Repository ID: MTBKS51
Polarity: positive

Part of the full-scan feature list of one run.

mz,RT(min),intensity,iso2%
697.593,16.71,4.5e1,-
719.549,16.71,4.1e1,-
605.549,16.72,1.0e2,-
519.460,16.72,9.3e1,-
533.373,16.72,6.6e1,-
382.331,16.72,4.3e1,-
322.297,16.72,3.2e1,-
557.456,16.73,1.1e2,-
372.321,16.73,8.7e1,-
399.308,16.73,7.5e1,-
555.456,16.73,7.0e1,-
502.414,16.73,7.0e1,-
448.387,16.73,5.4e1,-
678.692,16.73,5.3e1,-
129.057,16.73,3.6e1,-
102.074,16.73,3.6e1,-
251.187,16.73,3.0e1,-
613.526,16.73,1.1e2,-
335.279,16.73,1.1e2,-
492.442,16.73,8.8e1,-
598.515,16.73,8.8e1,-
698.606,16.73,7.8e1,-
660.643,16.73,7.1e1,-
629.557,16.73,6.6e1,-
354.288,16.73,5.9e1,-
684.552,16.73,5.7e1,-
924.283,16.73,4.8e1,-
427.389,16.73,4.1e1,-
760.583,16.73,3.7e1,-
614.191,16.74,1.2e2,-
622.614,16.74,1.1e2,-
479.420,16.74,8.9e1,-
527.429,16.74,8.9e1,-
533.481,16.74,8.5e1,-
532.475,16.74,8.0e1,-
568.589,16.74,7.9e1,-
481.448,16.74,6.9e1,-
500.420,16.74,6.0e1,-
421.346,16.74,4.7e1,-
695.610,16.74,4.4e1,-
389.289,16.74,4.3e1,-
547.484,16.75,1.1e2,-
559.480,16.75,1.0e2,-
506.460,16.75,9.0e1,-
509.473,16.75,8.4e1,-
435.367,16.75,7.7e1,-
660.505,16.75,6.1e1,-
474.389,16.75,5.5e1,-
713.609,16.75,4.8e1,-
543.454,16.76,1.0e2,-
662.643,16.76,8.0e1,-
489.417,16.76,7.2e1,-
498.498,16.76,4.7e1,-
349.297,16.76,4.4e1,-
637.651,16.76,4.1e1,-
597.607,16.76,4.0e1,-
834.628,16.76,3.3e1,-
601.511,16.77,1.2e2,-
487.376,16.77,1.0e2,-
452.406,16.77,1.0e2,-
591.549,16.77,8.7e1,-
703.558,16.77,7.9e1,-
367.311,16.77,6.8e1,-
688.669,16.77,5.0e1,-
926.278,16.77,4.7e1,-
369.316,16.77,4.7e1,-
261.145,16.77,3.8e1,-
816.632,16.77,3.3e1,-
648.636,16.78,8.9e1,-
530.455,16.78,7.8e1,-
553.459,16.78,6.9e1,-
511.494,16.78,6.5e1,-
516.435,16.78,5.8e1,-
747.571,16.78,4.9e1,-
925.284,16.78,4.2e1,-
935.674,16.78,3.9e1,-
927.265,16.78,3.8e1,-
632.612,16.79,9.9e1,-
523.492,16.79,9.6e1,-
644.608,16.79,8.8e1,-
464.410,16.79,8.6e1,-
488.401,16.79,6.9e1,-
544.482,16.79,6.7e1,-
313.237,16.79,5.8e1,-
697.581,16.79,4.8e1,-
755.629,16.79,4.3e1,-
273.168,16.79,9.3e1,-
545.471,16.79,9.3e1,-
551.533,16.79,8.4e1,-
553.547,16.79,7.2e1,-
462.393,16.79,6.9e1,-
610.634,16.79,6.4e1,-
291.259,16.79,5.7e1,-
682.615,16.79,5.3e1,-
498.503,16.79,5.2e1,-
472.378,16.79,3.5e1,-
517.430,16.80,1.1e2,-
534.495,16.80,1.1e2,-
487.387,16.80,9.8e1,-
466.420,16.80,9.1e1,-
596.610,16.80,8.2e1,-
671.563,16.80,8.1e1,-
422.366,16.80,8.0e1,-
597.505,16.80,7.7e1,-
651.560,16.80,7.2e1,-
699.602,16.80,6.9e1,-
615.177,16.80,6.1e1,-
745.584,16.80,5.4e1,-
832.251,16.80,4.8e1,-
146.984,16.80,4.8e1,-
688.681,16.80,4.5e1,-
389.281,16.80,3.6e1,-
761.573,16.80,3.2e1,-
547.495,16.81,9.9e1,-
513.426,16.81,9.7e1,-
546.492,16.81,9.2e1,-
630.581,16.81,8.9e1,-
478.422,16.81,8.6e1,-
443.335,16.81,8.4e1,-
439.395,16.81,7.3e1,-
399.304,16.81,6.5e1,-
476.420,16.81,5.7e1,-
692.677,16.81,5.6e1,-
412.386,16.81,5.2e1,-
395.340,16.81,5.0e1,-
359.243,16.81,3.6e1,-
679.440,16.81,3.2e1,-
508.475,16.82,1.1e2,-
631.560,16.82,9.3e1,-
629.539,16.82,9.2e1,-
563.525,16.82,8.9e1,-
414.275,16.82,4.5e1,-
633.569,16.83,1.1e2,-
554.559,16.83,1.0e2,-
535.495,16.83,9.5e1,-
503.424,16.83,9.4e1,-
475.396,16.83,8.2e1,-
555.459,16.83,8.1e1,-
728.595,16.83,7.1e1,-
476.413,16.83,6.1e1,-
833.246,16.83,4.4e1,-
431.324,16.83,3.8e1,-
587.488,16.84,1.1e2,-
548.516,16.84,9.7e1,-
505.444,16.84,8.9e1,-
532.481,16.84,8.1e1,-
676.664,16.84,7.4e1,-
533.374,16.84,5.7e1,-
791.593,16.84,4.7e1,-
349.294,16.84,4.3e1,-
458.362,16.84,4.2e1,-
442.354,16.84,3.7e1,-
619.568,16.84,1.0e2,-
491.430,16.84,1.0e2,-
611.513,16.84,8.2e1,-
394.340,16.84,7.8e1,-
411.364,16.84,7.4e1,-
673.563,16.84,7.3e1,-
403.302,16.84,5.8e1,-
672.533,16.84,5.7e1,-
195.124,16.84,3.5e1,-
569.477,16.85,1.1e2,-
516.435,16.85,6.3e1,-
772.630,16.85,3.8e1,-
773.602,16.85,3.1e1,-
335.282,16.86,1.2e2,-
591.538,16.86,1.1e2,-
413.275,16.86,1.0e2,-
427.393,16.86,5.1e1,-
745.604,16.86,4.7e1,-
402.291,16.86,4.7e1,-
702.554,16.87,1.2e2,-
392.296,16.87,1.1e2,-
598.520,16.87,8.3e1,-
581.586,16.87,7.1e1,-
790.596,16.87,5.8e1,-
457.348,16.87,4.8e1,-
686.545,16.87,4.7e1,-
406.347,16.87,3.6e1,-
833.645,16.87,3.5e1,-
546.488,16.88,1.2e2,-
632.604,16.88,1.1e2,-
634.624,16.88,9.9e1,-
459.355,16.88,9.9e1,-
568.585,16.88,9.5e1,-
450.401,16.88,8.5e1,-
467.426,16.88,7.1e1,-
567.470,16.88,7.1e1,-
448.388,16.88,6.2e1,-
102.092,16.88,5.6e1,-
291.252,16.88,5.2e1,-
833.236,16.88,3.5e1,-
452.402,16.89,9.8e1,-
487.385,16.89,9.6e1,-
473.373,16.89,9.2e1,-
616.466,16.89,8.8e1,-
500.413,16.89,5.7e1,-
789.611,16.89,4.0e1,-
451.396,16.90,9.3e1,-
519.466,16.90,9.2e1,-
673.574,16.90,8.5e1,-
668.585,16.90,7.9e1,-
429.312,16.90,7.7e1,-
555.450,16.90,7.3e1,-
483.452,16.90,6.2e1,-
742.623,16.90,5.7e1,-
732.572,16.90,4.6e1,-
584.604,16.90,3.5e1,-
588.540,16.90,1.2e2,-
522.497,16.90,1.2e2,-
551.525,16.90,9.3e1,-
626.552,16.90,9.1e1,-
479.429,16.90,9.0e1,-
657.556,16.90,8.7e1,-
408.361,16.90,7.5e1,-
435.371,16.90,6.6e1,-
403.307,16.90,4.4e1,-
613.523,16.91,1.0e2,-
513.418,16.91,9.3e1,-
591.562,16.91,8.7e1,-
703.571,16.91,8.7e1,-
453.411,16.91,8.2e1,-
744.594,16.91,6.9e1,-
422.368,16.91,6.8e1,-
439.393,16.91,6.7e1,-
368.307,16.91,6.0e1,-
727.617,16.91,5.6e1,-
865.271,16.91,3.8e1,-
662.635,16.92,1.1e2,-
547.494,16.92,9.8e1,-
850.259,16.92,9.6e1,-
851.255,16.92,8.8e1,46
490.430,16.92,7.7e1,-
478.432,16.92,7.4e1,-
685.575,16.92,7.2e1,-
313.236,16.92,7.1e1,-
667.564,16.92,6.9e1,-
834.248,16.92,4.5e1,-
864.268,16.92,4.2e1,-
702.547,16.93,1.1e2,-
619.593,16.93,9.8e1,-
599.516,16.93,9.2e1,-
415.302,16.93,8.4e1,-
716.552,16.93,6.1e1,-
313.241,16.93,6.0e1,-
652.674,16.93,5.8e1,-
416.315,16.93,3.4e1,-
509.477,16.94,1.0e2,-
443.340,16.94,7.9e1,-
641.545,16.94,7.4e1,-
567.471,16.94,6.3e1,-
717.594,16.94,5.2e1,-
385.298,16.94,4.6e1,-
521.481,16.95,1.0e2,-
520.471,16.95,9.9e1,-
642.560,16.95,9.5e1,-
550.190,16.95,9.3e1,-
540.549,16.95,8.6e1,-
467.427,16.95,7.3e1,-
607.595,16.95,7.1e1,-
398.355,16.95,4.5e1,-
406.339,16.95,4.3e1,-
550.182,16.95,1.1e2,-
519.143,16.95,7.4e1,-
512.522,16.95,7.0e1,-
557.098,16.95,6.3e1,-
696.601,16.95,5.6e1,-
681.568,16.95,4.9e1,-
383.328,16.95,4.8e1,-
425.229,16.95,3.7e1,-
229.144,16.95,3.2e1,-
540.165,16.96,9.6e1,-
616.582,16.96,9.1e1,-
447.360,16.96,8.8e1,-
492.445,16.96,7.7e1,-
712.615,16.96,7.0e1,-
462.397,16.96,6.9e1,-
832.249,16.96,6.7e1,-
624.206,16.96,5.2e1,-
552.194,16.96,4.5e1,-
593.576,16.97,9.2e1,-
541.135,16.97,7.9e1,-
655.550,16.97,7.4e1,-
488.403,16.97,6.5e1,-
448.381,16.97,6.2e1,-
497.386,16.97,5.7e1,-
354.283,16.97,5.2e1,-
349.295,16.97,4.0e1,-
251.188,16.97,3.2e1,-
634.616,16.98,1.2e2,-
415.307,16.98,8.8e1,-
575.519,16.98,8.7e1,-
593.586,16.98,8.2e1,-
450.408,16.98,7.2e1,-
483.389,16.98,6.8e1,-
663.481,16.98,6.3e1,-
582.482,16.98,5.5e1,-
707.501,16.98,5.3e1,-
613.189,16.98,4.8e1,-
322.295,16.98,4.4e1,-
679.447,16.98,4.0e1,-
359.245,16.98,4.0e1,-
789.478,16.99,1.2e2,-
503.412,16.99,1.1e2,-
393.317,16.99,1.1e2,-
764.540,16.99,1.1e2,-
596.611,16.99,1.0e2,-
648.642,16.99,1.0e2,-
479.421,16.99,9.1e1,-
470.463,16.99,5.4e1,-
409.352,16.99,5.3e1,-
754.648,16.99,4.8e1,-
549.505,17.00,1.2e2,-
537.513,17.00,1.1e2,-
554.557,17.00,9.0e1,-
498.494,17.00,5.4e1,-
833.249,17.00,5.0e1,-
591.547,17.01,9.3e1,-
368.315,17.01,5.0e1,-
352.304,17.01,3.9e1,-
366.321,17.01,1.0e2,-
486.399,17.01,6.0e1,-
426.398,17.01,5.1e1,-
369.322,17.01,4.7e1,-
511.405,17.01,4.6e1,-
834.248,17.01,4.5e1,-
658.646,17.01,4.4e1,-
704.223,17.02,1.2e2,-
603.535,17.02,1.2e2,-
568.575,17.02,1.0e2,-
559.478,17.02,9.8e1,-
596.504,17.02,7.2e1,-
533.373,17.02,6.6e1,-
474.391,17.02,6.4e1,-
588.535,17.03,1.2e2,-
647.582,17.03,1.0e2,-
611.523,17.03,6.8e1,-
460.367,17.03,6.0e1,-
409.361,17.03,4.9e1,-
772.622,17.03,4.5e1,-
636.625,17.04,1.1e2,-
640.565,17.04,1.1e2,-
617.459,17.04,6.2e1,-
631.550,17.05,1.2e2,-
630.593,17.05,1.0e2,-
605.563,17.05,1.0e2,-
526.533,17.05,8.5e1,-
511.496,17.05,8.2e1,-
583.480,17.05,8.0e1,-
448.388,17.05,7.1e1,-
471.369,17.05,6.9e1,-
690.678,17.05,6.7e1,-
490.424,17.05,6.3e1,-
702.693,17.05,4.5e1,-
585.489,17.06,1.1e2,-
478.425,17.06,9.9e1,-
530.453,17.06,9.5e1,-
616.471,17.06,9.3e1,-
509.484,17.06,9.2e1,-
406.333,17.06,8.4e1,-
467.428,17.06,8.4e1,-
439.390,17.06,8.3e1,-
407.338,17.06,7.4e1,-
511.490,17.06,7.3e1,-
250.180,17.06,6.8e1,-
474.385,17.06,5.5e1,-
377.315,17.06,5.3e1,-
773.619,17.06,4.3e1,-
749.547,17.06,4.1e1,-
349.301,17.06,3.8e1,-
659.536,17.06,1.2e2,-
559.489,17.06,1.1e2,-
393.324,17.06,1.0e2,-
525.507,17.06,1.0e2,-
703.556,17.06,1.0e2,-
746.571,17.06,9.4e1,-
540.553,17.06,8.3e1,-
685.582,17.06,7.3e1,-
384.353,17.06,6.5e1,-
431.336,17.06,6.3e1,-
651.668,17.06,4.7e1,-
832.644,17.06,4.7e1,-
569.583,17.06,4.1e1,-
182.191,17.06,4.1e1,-
759.604,17.06,3.8e1,-
599.516,17.07,1.1e2,-
569.483,17.07,1.0e2,-
495.457,17.07,9.7e1,-
655.575,17.07,8.8e1,-
380.324,17.07,8.6e1,-
512.514,17.07,8.4e1,-
696.621,17.07,8.3e1,-
540.443,17.07,8.2e1,-
502.421,17.07,8.1e1,-
509.367,17.07,7.7e1,-
497.392,17.07,7.0e1,-
533.383,17.07,6.8e1,-
788.623,17.07,6.6e1,-
500.413,17.07,6.4e1,-
146.984,17.07,4.7e1,-
